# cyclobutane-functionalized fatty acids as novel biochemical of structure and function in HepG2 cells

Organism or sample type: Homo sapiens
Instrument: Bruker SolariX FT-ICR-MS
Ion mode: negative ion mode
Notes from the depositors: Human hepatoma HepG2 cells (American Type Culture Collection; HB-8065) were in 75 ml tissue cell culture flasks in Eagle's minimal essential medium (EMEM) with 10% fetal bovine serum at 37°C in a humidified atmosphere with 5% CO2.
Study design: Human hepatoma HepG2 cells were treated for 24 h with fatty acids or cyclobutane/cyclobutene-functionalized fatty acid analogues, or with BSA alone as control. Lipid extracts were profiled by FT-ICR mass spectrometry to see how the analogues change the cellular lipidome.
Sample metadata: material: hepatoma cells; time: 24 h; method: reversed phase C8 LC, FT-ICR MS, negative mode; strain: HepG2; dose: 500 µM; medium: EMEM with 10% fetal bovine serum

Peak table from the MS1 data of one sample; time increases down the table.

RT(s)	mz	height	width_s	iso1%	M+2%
1944	806.573	1.2e5	23	-	-
1949	751.515	1.1e5	17	-	-
1949	819.529	1.1e5	8	-	-
1953	776.508	1.0e5	20	-	-
1954	805.560	1.3e5	59	-	-
1958	459.197	6.6e4	16	-	-
1962	827.084	9.9e4	27	-	-
1962	830.572	9.6e4	4	-	-
1973	258.858	6.7e4	13	-	-
1976	671.068	1.2e5	40	-	-
1977	814.540	1.0e5	13	-	-
1980	844.510	9.0e4	5	-	-
1982	805.560	1.3e5	15	-	-
1983	776.508	9.7e4	11	-	-
1988	806.573	1.2e5	32	-	-
1989	742.523	7.3e4	8	-	-
1995	814.539	7.9e4	5	-	-
1997	819.530	8.1e4	10	-	-
2014	258.858	8.6e4	42	-	-
2020	751.514	1.1e5	9	-	-
2021	805.560	1.2e5	26	-	-
2026	776.508	8.5e4	16	-	-
2036	459.197	8.0e4	12	-	-
2039	814.540	1.1e5	45	-	-
2042	258.858	8.7e4	30	-	-
2044	857.654	9.0e4	10	-	-
2052	805.560	1.2e5	14	-	-
2053	748.552	1.1e5	43	-	-
2057	844.511	9.5e4	11	-	-
2058	981.100	8.2e4	9	-	-
2061	751.515	1.1e5	36	-	-
2066	258.858	6.9e4	35	-	-
2068	814.542	7.9e4	8	-	-
2069	794.552	1.0e5	14	-	-
2070	776.508	1.1e5	8	-	-
2070	459.197	7.7e4	16	-	-
2078	750.568	1.2e5	35	-	-
2079	768.537	6.9e4	10	-	-
2090	776.508	1.0e5	22	-	-
2093	805.561	9.3e4	8	-	-
